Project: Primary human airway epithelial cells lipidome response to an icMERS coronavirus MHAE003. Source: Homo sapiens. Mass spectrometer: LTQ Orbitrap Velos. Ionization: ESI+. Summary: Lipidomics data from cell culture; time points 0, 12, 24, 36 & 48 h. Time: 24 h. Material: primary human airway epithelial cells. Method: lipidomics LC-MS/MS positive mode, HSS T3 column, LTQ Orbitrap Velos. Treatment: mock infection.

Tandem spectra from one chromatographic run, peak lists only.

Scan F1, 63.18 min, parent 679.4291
+++, 33-100% at m/z 511.2425.
++, 8-33% at m/z 184.0732	264.2685	282.2794	292.3002	300.2895	310.3092	328.3208	455.1781	660.6623	661.6655.
+, 0-8% at m/z 95.0855	170.1539	265.2519	274.9935	323.3310	329.3245	368.3878.

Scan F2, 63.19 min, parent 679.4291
+++, 33-100% at m/z 623.5613.
++, 8-33% at m/z 567.5001.
+, 0-8% at m/z 660.8906	661.8878.

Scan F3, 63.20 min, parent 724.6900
+++, 33-100% at m/z 679.6042	706.9301.
++, 8-33% at m/z 364.4146	666.8734	681.7467	705.9293.
+, 0-8% at m/z 361.4235	508.7992	538.7177	600.8534	623.5952	667.7748	668.7001	678.1354	680.7616	682.8595	689.8433	707.9204.

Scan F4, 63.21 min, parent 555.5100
+++, 33-100% at m/z 201.1727	537.7737.
++, 8-33% at m/z 173.1328	219.2053	499.5561	520.7999	536.7677	538.7762.
+, 0-8% at m/z 145.1407	158.1275	202.1418	203.2510	443.5367	471.4817	485.4850	502.7798	519.7882.

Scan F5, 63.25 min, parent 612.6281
+++, 33-100% at m/z 594.8272.
++, 8-33% at m/z 555.5766	556.5872	578.8523.
+, 0-8% at m/z 355.0996	357.1999	399.1747	408.7059	468.7144	538.8229	552.8488	566.8442	576.7572	577.8324	593.7625	595.7599.

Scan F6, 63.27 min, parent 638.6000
+++, 33-100% at m/z 620.8631.
++, 8-33% at m/z 604.8669	619.8857	621.7969.
+, 0-8% at m/z 564.8275	580.8053	582.7418	593.8453	602.8412	603.7346	608.8148.

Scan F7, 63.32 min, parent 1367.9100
+++, 33-100% at m/z 661.3568	736.7528	743.1565	745.8759	765.9637	780.9017	793.8754	796.4205	819.7898	820.6826	822.9320	829.7695	845.2285	927.9315	1002.7112	1325.4042	1349.5752	1350.3849.

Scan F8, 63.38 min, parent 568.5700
+++, 33-100% at m/z 267.2680	268.2714	534.5604.
++, 8-33% at m/z 269.2746	300.3257.
+, 0-8% at m/z 95.0856	97.1012	239.2371	240.2399	284.2952	296.2973	296.3303	301.3290	312.3268	326.3053	522.5593	532.5427	550.5939.

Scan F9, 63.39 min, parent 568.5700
+++, 33-100% at m/z 532.7428.
++, 8-33% at m/z 534.7654	550.7866.
+, 0-8% at m/z 533.4031	549.8089	551.8102.

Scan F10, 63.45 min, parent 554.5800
+++, 33-100% at m/z 201.1271	554.5818.
+, 0-8% at m/z 101.9947	111.1176	160.8108	185.1460	219.1371	255.2310	297.3341	300.3256	303.9918	309.2769	441.0747	485.2996	499.3307	506.5632	535.6068.

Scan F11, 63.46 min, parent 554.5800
+++, 33-100% at m/z 201.1722	537.7158.
++, 8-33% at m/z 173.0884	219.1581	519.6777	535.7645	536.7099.
+, 0-8% at m/z 145.1892	201.8763	203.2145	243.3069	479.1852	479.7875	498.7193	499.4850	501.7716	506.8384	518.7209.

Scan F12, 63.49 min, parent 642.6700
+++, 33-100% at m/z 642.6680.
++, 8-33% at m/z 297.3344	353.3968	412.4136	413.4176	414.4211	427.4336	428.4366	437.4897	438.4940	483.4961	484.4990	497.5107	498.5143	582.6091	596.6241	623.6523	624.6559.

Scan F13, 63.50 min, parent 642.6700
+++, 33-100% at m/z 623.8696	624.8627.
++, 8-33% at m/z 437.6606	482.7461	483.6808	484.6633	497.6815	595.8406	596.9089.
+, 0-8% at m/z 436.6544	438.6639	498.7096	511.7083	512.7867	581.9037	582.8539	607.9373	608.8804.

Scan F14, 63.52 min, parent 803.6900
+++, 33-100% at m/z 184.0827	785.9114.
++, 8-33% at m/z 185.1613.
+, 0-8% at m/z 186.1057	662.8350	744.0455	747.7681	760.8733	785.0261	786.8547.

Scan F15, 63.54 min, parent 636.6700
+++, 33-100% at m/z 281.2472	337.3097.
++, 8-33% at m/z 618.6058.
+, 0-8% at m/z 123.1167	267.2681	300.3256	309.2789	323.3306	324.3611	352.3918	356.3867	590.6243	618.6673.

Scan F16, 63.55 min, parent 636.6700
+++, 33-100% at m/z 281.3370	618.8553.
++, 8-33% at m/z 580.6951	617.9908	619.7843.
+, 0-8% at m/z 282.2900	338.4041	536.7633	576.7805	578.7723	590.8056	600.8510	601.8353	602.8379	606.9183.

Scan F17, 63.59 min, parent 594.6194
+++, 33-100% at m/z 267.4114	295.4430	323.4575	576.8599.
++, 8-33% at m/z 268.4165	296.4346	300.4534	324.4587	328.5000	577.8233.

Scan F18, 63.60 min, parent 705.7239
+++, 33-100% at m/z 649.6921	686.9694	687.8887.
++, 8-33% at m/z 184.1747	392.4233	393.4348	564.7775	579.6752	645.8553	647.7900	669.8955	673.9252	688.8821.
+, 0-8% at m/z 593.6327	645.0443	646.9637	659.8416	670.8827.

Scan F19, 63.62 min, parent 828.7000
+++, 33-100% at m/z 184.1380	687.8114	810.9651.
++, 8-33% at m/z 185.0859	643.7761	769.8005.
+, 0-8% at m/z 224.0775	666.9148	685.6891	686.8557	716.2361	716.9152	741.8448	768.9844	771.0038	810.2201	811.8121.

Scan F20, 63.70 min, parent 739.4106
+++, 33-100% at m/z 365.4450	722.0084	722.6438.
++, 8-33% at m/z 340.1063	683.7902	720.8932.
+, 0-8% at m/z 366.1008	606.7959	608.9709	618.8306	619.9154	622.9330	640.7689	641.8043	679.8881	681.0337	681.9525	682.7665.

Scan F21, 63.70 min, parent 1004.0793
+++, 33-100% at m/z 496.5444	508.5443.
++, 8-33% at m/z 309.2755	403.2803	510.5475.
+, 0-8% at m/z 106.9163	184.0736	275.1353	320.2076	365.8169	468.8784	536.4871	563.4797	791.4618	837.9209	840.2564.

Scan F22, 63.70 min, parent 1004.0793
+++, 33-100% at m/z 496.7112	508.7454	1004.0687.
++, 8-33% at m/z 944.0823	986.2639.
+, 0-8% at m/z 375.4001	417.4890	443.5090	497.4198	660.9255	665.7920	679.9470	892.1693	929.8630	968.1520	972.1240	985.5474	987.2305.

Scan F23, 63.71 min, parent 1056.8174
+++, 33-100% at m/z 496.5230	605.7368	881.8073	945.0712	1038.6373	1039.3463.
++, 8-33% at m/z 452.5230	463.3479	497.7269	560.6525	561.7430	604.7994	718.9764	749.8644	895.9714	910.1085	998.5032	1040.2753.

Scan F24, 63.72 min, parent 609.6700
+++, 33-100% at m/z 296.3309	352.3932	590.6631.
++, 8-33% at m/z 282.3148	296.2946	297.3342	300.3267	338.3777	353.3966	356.3884	591.6085	591.6805.
+, 0-8% at m/z 95.0857	220.1703	310.3141	324.3618	339.3849	366.3742.

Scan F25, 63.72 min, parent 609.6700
+++, 33-100% at m/z 355.1508	590.8811	591.8069	592.7872.
++, 8-33% at m/z 310.3782.
+, 0-8% at m/z 281.0694	309.3702	371.1730	553.6613	562.9473	563.8357	574.8881.

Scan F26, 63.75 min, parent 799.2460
+++, 33-100% at m/z 184.2323	658.8827	659.9088	781.9685.
++, 8-33% at m/z 768.0620	783.0394.
+, 0-8% at m/z 560.5629	571.7814	618.1110	683.9283	713.0120	739.6558	740.7444	742.0084	743.9204	754.3286	757.9282	764.0695.

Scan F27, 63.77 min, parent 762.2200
+++, 33-100% at m/z 184.0731.
++, 8-33% at m/z 149.0447	185.0767	299.0615	300.0620	301.0587	357.0671	361.0258	417.0347.
+, 0-8% at m/z 221.0839	225.0430	281.0503	282.0513	283.0482	343.0155	359.0304	360.0287	418.0355.

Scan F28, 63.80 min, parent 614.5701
+++, 33-100% at m/z 497.5478.
++, 8-33% at m/z 496.5457	558.4140.
+, 0-8% at m/z 118.1226	292.2987	357.3548	385.3870	551.5928.

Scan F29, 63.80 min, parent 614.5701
+++, 33-100% at m/z 497.7802.
++, 8-33% at m/z 496.8002	551.8072	558.6541	579.7518	595.9669.
+, 0-8% at m/z 498.8800	596.9282	597.7433.

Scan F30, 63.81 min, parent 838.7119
+++, 33-100% at m/z 184.0731	655.6193	779.6124.
++, 8-33% at m/z 146.9816	207.9975	654.6135.
+, 0-8% at m/z 120.9663	496.5442	497.5494	615.6357	631.5648	633.6432	653.5389	773.5450	778.6099.

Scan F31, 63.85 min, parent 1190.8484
+++, 33-100% at m/z 705.0234	1028.0258	1028.9148	1078.9867	1173.3839.
++, 8-33% at m/z 536.8295	566.0870	568.0983	584.5988	587.5997	603.7628	614.7094	686.9257	920.9374	1005.9935	1021.0779	1131.1809	1145.4774.

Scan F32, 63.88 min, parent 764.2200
+++, 33-100% at m/z 149.0447	184.0728	301.0580.
++, 8-33% at m/z 151.0416	185.0762	223.0804	283.0482	299.0622	300.0610	302.0575	303.0555	357.0671	359.0625	361.0242	362.0253	363.0235	418.0319	419.0345.

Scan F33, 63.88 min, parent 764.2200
+++, 33-100% at m/z 282.2909	283.2411	284.2161	285.2510	432.3030	433.2633	505.3678	506.3520	507.3458	508.3251	509.4130	746.0397	746.7439.
++, 8-33% at m/z 281.2310	322.2022	431.3480	434.2771	747.6619.

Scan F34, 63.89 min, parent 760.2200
+++, 33-100% at m/z 149.0448	184.0732	221.0842	225.0430	281.0511	299.0617	300.0623	301.0584	359.0285	361.0257	417.0349.
++, 8-33% at m/z 167.0553	239.0947	283.0485	355.0692	357.0679	360.0291	415.0361.

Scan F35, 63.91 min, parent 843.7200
+++, 33-100% at m/z 184.1384	826.0118.
++, 8-33% at m/z 185.1287	186.0968	658.8525.
+, 0-8% at m/z 825.1052.

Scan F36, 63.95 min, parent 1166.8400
+++, 33-100% at m/z 515.6896	538.6149	563.5059	564.5354	570.5256	583.7203	591.7175	642.6804	664.1904	796.7102	850.0321	871.2292	914.7483	921.2008	948.1774	1078.1262	1090.4021	1149.4229.

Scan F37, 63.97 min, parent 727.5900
+++, 33-100% at m/z 364.3816	596.8221	670.8032	708.8423	709.9783.
++, 8-33% at m/z 365.4039	390.3616	595.8540	615.8673	669.8639	671.8031.
+, 0-8% at m/z 609.9021	624.8749	667.8248	668.9613	683.7399	692.0144	710.9775.

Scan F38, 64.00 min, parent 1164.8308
+++, 33-100% at m/z 280.9926	389.6513	576.6617	662.9402	665.8453	666.9279	668.0055	677.9468	813.3496	830.1692	1002.3708	1010.1136	1147.2002.
++, 8-33% at m/z 468.5587	540.4504	547.6296	741.8467	925.1466.

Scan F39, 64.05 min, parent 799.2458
+++, 33-100% at m/z 184.1308	615.8357	739.8521	780.9788	781.9929.
++, 8-33% at m/z 185.1556	616.8782	617.8857	618.8529	629.8854	657.8156	658.8590	738.8239	740.8440	741.9656	743.8328.
+, 0-8% at m/z 636.9558	687.8315.

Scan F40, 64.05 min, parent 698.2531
+++, 33-100% at m/z 149.0447	221.0840	225.0426	239.0945	295.1028	299.0615.
++, 8-33% at m/z 167.0553	281.0509	355.0696	369.1216.
+, 0-8% at m/z 207.0315	209.0112	227.0218	285.0098	311.2943	313.1135	359.0284.

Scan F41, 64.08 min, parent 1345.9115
+++, 33-100% at m/z 692.8331	706.8556	824.7822	1232.6223	1286.4504	1314.4329	1327.5215	1328.7151.
++, 8-33% at m/z 587.7982	741.7578	758.4589	769.7100	794.5546	821.8019	822.9467	1062.1213	1079.1647	1091.7068.

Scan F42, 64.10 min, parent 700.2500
+++, 33-100% at m/z 149.0447	221.0839	225.0425	239.0945	295.1028	299.0613.
++, 8-33% at m/z 167.0552	222.0841	223.0804	226.0429	227.0387	240.0952	241.0910	281.0509	296.1032	297.1001	300.0615	301.0587.

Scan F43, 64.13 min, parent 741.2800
+++, 33-100% at m/z 722.8563	723.8538.
++, 8-33% at m/z 439.5097	568.7739	609.8669	623.8865	624.8972	629.8528	681.6963	682.8357	683.8663	685.8447	697.7358	705.9764.
+, 0-8% at m/z 600.6814	610.9028	642.9701	698.7769.

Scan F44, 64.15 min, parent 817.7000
+++, 33-100% at m/z 184.1204	799.9371.
++, 8-33% at m/z 185.0865	186.1225.
+, 0-8% at m/z 632.7524.

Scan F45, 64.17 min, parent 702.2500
+++, 33-100% at m/z 364.3924	371.2528	683.8379	685.1682.
++, 8-33% at m/z 221.2119	222.2049	223.1640	295.2445	296.2634	297.2138	298.1845	299.2003	369.2216	370.2371	372.2626	373.2680	445.3685	447.3258.

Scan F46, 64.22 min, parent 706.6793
+++, 33-100% at m/z 184.0729.
++, 8-33% at m/z 185.0767.
+, 0-8% at m/z 98.0086	100.0363	128.9405	196.0607	211.0586	223.0040	262.8984	326.8287	497.2791	571.5560	578.5809	623.1965	627.4526	651.4878	656.9462	705.1241.

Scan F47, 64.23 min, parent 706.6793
+++, 33-100% at m/z 184.1997	631.9272	649.8525	651.7395	688.9833	689.8859	690.8656.
++, 8-33% at m/z 185.2240	497.4933	551.9214	606.8659	619.8608	620.8203	648.0366	659.9406	660.9849	662.9763	664.1276.

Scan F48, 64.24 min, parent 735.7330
+++, 33-100% at m/z 184.1166	630.8526	648.8149	717.9103.
++, 8-33% at m/z 185.0758	594.7993	652.9041	677.3005	678.0013	679.7461	716.9629	718.9111.
+, 0-8% at m/z 549.7639	653.8970	675.9758	689.9030	700.0026	701.0062.

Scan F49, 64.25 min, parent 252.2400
+++, 33-100% at m/z 138.1669	140.1706	153.1746.
++, 8-33% at m/z 113.1364	195.2504.
+, 0-8% at m/z 139.0076	154.1369	194.2478	234.2637.

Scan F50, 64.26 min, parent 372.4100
+++, 33-100% at m/z 283.3187	284.3220	301.3291	302.3324	372.4103.
++, 8-33% at m/z 282.3156	353.3970.
+, 0-8% at m/z 100.1119	116.9678	195.0354	196.0399	269.3044	270.3066	285.3324	286.3376	300.3261	328.3841	354.3993.

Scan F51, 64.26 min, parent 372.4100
+++, 33-100% at m/z 286.3315	303.3609	330.3571.
++, 8-33% at m/z 239.2740	287.0713	325.9530	329.1899	352.7810	355.7369.
+, 0-8% at m/z 195.7889	296.1806	304.1367.

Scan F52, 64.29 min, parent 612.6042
+++, 33-100% at m/z 264.9662	594.8345.
++, 8-33% at m/z 247.2954	266.2972	356.3310	593.8208	595.8247.
+, 0-8% at m/z 355.2701	357.2540	514.7597	556.6584	557.6245.

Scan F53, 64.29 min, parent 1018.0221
+++, 33-100% at m/z 496.5436	522.5588.
++, 8-33% at m/z 220.8997	417.2898.
+, 0-8% at m/z 199.8348	411.9478	451.6682	459.5017	554.4581	554.5131	875.0610	958.6970.

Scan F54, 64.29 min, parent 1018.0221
+++, 33-100% at m/z 496.7274	522.7084.
++, 8-33% at m/z 1000.2437.
+, 0-8% at m/z 415.5074	443.4120	497.7091	524.0275	604.7070	611.0785	735.8616	777.8329	832.0320	930.5376	936.2842	944.1713	958.1370	959.1141	986.1344.

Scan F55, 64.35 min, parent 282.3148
+++, 33-100% at m/z 247.2764.
++, 8-33% at m/z 95.1205	107.1297	144.1095	163.1759	166.1577	183.1249	184.2246	194.9961	212.2306	213.8726	239.3041	246.2925	254.2634	255.0959	266.1204	269.9877.
+, 0-8% at m/z 123.0912.

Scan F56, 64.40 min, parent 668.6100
+++, 33-100% at m/z 324.3616	510.5225	524.5394	538.5541	552.5701	566.5872	650.6823.
++, 8-33% at m/z 228.2313	242.2474	256.2623	296.3307	327.3489	464.5211	478.5340	492.5496	496.5099	506.5647	612.4601.

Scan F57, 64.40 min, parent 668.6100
+++, 33-100% at m/z 633.7811	650.9022.
++, 8-33% at m/z 365.4495	367.4388	492.8135	510.6960	524.7186	538.7487	552.7919	566.8536	612.6584	651.8020.
+, 0-8% at m/z 464.7816	478.7216	480.7324	496.7089	506.8080	649.9547.

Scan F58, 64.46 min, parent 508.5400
+++, 33-100% at m/z 490.6513.
++, 8-33% at m/z 491.6819.
+, 0-8% at m/z 472.7754.

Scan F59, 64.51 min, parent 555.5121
+++, 33-100% at m/z 201.1937.
++, 8-33% at m/z 173.2098	219.1601	536.7059	537.6915	538.7866.
+, 0-8% at m/z 145.1703	203.1524	217.2672	499.7010.

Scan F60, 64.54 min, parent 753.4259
+++, 33-100% at m/z 340.2031	697.7849	736.0072	736.6417.
++, 8-33% at m/z 380.3682	709.7260	734.8175.
+, 0-8% at m/z 362.4023	391.4839	622.9121	641.7443	677.8799	679.8914	694.7947	695.9125	696.8279	707.0624	710.8986.

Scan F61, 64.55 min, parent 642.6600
+++, 33-100% at m/z 385.3874	441.4497	442.4529	642.6679.
++, 8-33% at m/z 338.3780	339.3814	384.3841	386.3901	395.4440	396.4475	440.4463	624.6566.
+, 0-8% at m/z 103.0992	340.3850	353.3971	394.4409	455.4653	608.6619.

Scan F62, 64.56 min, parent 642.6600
+++, 33-100% at m/z 395.6759	440.6770	441.6744	442.6732	623.9192	624.9077.
++, 8-33% at m/z 396.6848	455.6683	607.9128	608.9402.
+, 0-8% at m/z 409.6876	410.6734	423.6543	456.6939	469.7360	605.8990	606.8748	622.9356.

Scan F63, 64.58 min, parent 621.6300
+++, 33-100% at m/z 603.8243	604.8672.
++, 8-33% at m/z 565.7374	593.8888	602.8317.
+, 0-8% at m/z 508.7047	563.7905	564.7867	605.7836.

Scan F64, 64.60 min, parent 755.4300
+++, 33-100% at m/z 379.4675	737.9058	738.6757.
++, 8-33% at m/z 340.2360	342.1671	392.4795	624.9415	737.0938.
+, 0-8% at m/z 167.2084	341.1318	467.7047	615.7212	696.7959	698.6238	699.8347	710.5140	735.7487	739.3143.

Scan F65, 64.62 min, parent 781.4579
+++, 33-100% at m/z 146.9815	656.6272	657.6325.
++, 8-33% at m/z 164.0078	634.6503.
+, 0-8% at m/z 107.9384	109.1005	121.1007	149.1313	253.9293	268.9479	292.2998	392.3221	418.1034	471.4372	489.1735	499.3822	669.4973.

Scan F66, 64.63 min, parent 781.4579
+++, 33-100% at m/z 656.8444	657.8324.
++, 8-33% at m/z 390.3903	391.3591	683.8164	721.6031	722.7061	724.8230	725.8746	737.8333	738.7893	762.9698	763.9017.
+, 0-8% at m/z 392.4644	655.9878	664.9839	723.7571	764.7172.

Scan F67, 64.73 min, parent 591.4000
+++, 33-100% at m/z 535.6880	572.7906	573.7368.
++, 8-33% at m/z 533.6142	534.7524	555.7517	574.7928.
+, 0-8% at m/z 464.6773	505.8655	515.8348	520.6202	532.6210	545.7787	548.7357	549.7606	559.7835	562.8205	563.8464.

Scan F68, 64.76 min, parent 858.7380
+++, 33-100% at m/z 184.0729.
++, 8-33% at m/z 185.0765.
+, 0-8% at m/z 96.0673	112.9460	130.0572	186.0767	225.9908	307.8845	475.0995	629.9761	646.1025	673.6166	678.6710	764.6056	820.7277.

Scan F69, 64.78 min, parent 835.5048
+++, 33-100% at m/z 264.2686	265.2713	292.2999	652.5996.
++, 8-33% at m/z 146.9817	184.0730	252.2671	278.2826	280.2989	282.2786	293.3024	310.3105	723.5798	748.4958	776.5987.
+, 0-8% at m/z 109.1013	499.3286	779.6553.

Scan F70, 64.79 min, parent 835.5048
+++, 33-100% at m/z 654.8428	655.8890	776.8716.
++, 8-33% at m/z 657.0139	672.8889	673.9880	748.7704	775.9003	779.8628	817.1204	818.0670.
+, 0-8% at m/z 652.9427	657.8983	723.9368	747.6686	777.8646	791.9150	819.1222.

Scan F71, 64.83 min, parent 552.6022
+++, 33-100% at m/z 270.3155	296.3311	300.3260	534.5577.
++, 8-33% at m/z 282.3155	356.3880.
+, 0-8% at m/z 97.1013	268.2996	272.2947	294.3164	295.3196	301.3300	354.3728	496.3902	522.5598.

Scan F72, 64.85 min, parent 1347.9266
+++, 33-100% at m/z 788.0710	789.7845	1236.5250	1311.4635	1330.4589.
++, 8-33% at m/z 680.8234	742.6304	745.9351	748.7902	770.8987	788.8652	846.3113	854.7346	965.1926	1102.6974	1156.4945	1189.9147	1245.6886.

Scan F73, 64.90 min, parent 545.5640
+++, 33-100% at m/z 527.7894.
++, 8-33% at m/z 487.7336	528.7375.
+, 0-8% at m/z 123.1402	135.1331	167.1854	177.2303	405.6559	431.7252	443.7083	447.7185	461.6980	475.7372	485.7113	489.7728	501.8425	509.7229	526.8467.

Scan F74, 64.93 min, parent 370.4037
+++, 33-100% at m/z 329.1898.
++, 8-33% at m/z 101.0910	153.0040	255.1896	268.1209	287.3242	295.2267	301.2909	310.7159	313.3890	315.3595	322.8665	335.3744.
+, 0-8% at m/z 150.1250	172.0363	354.1799.
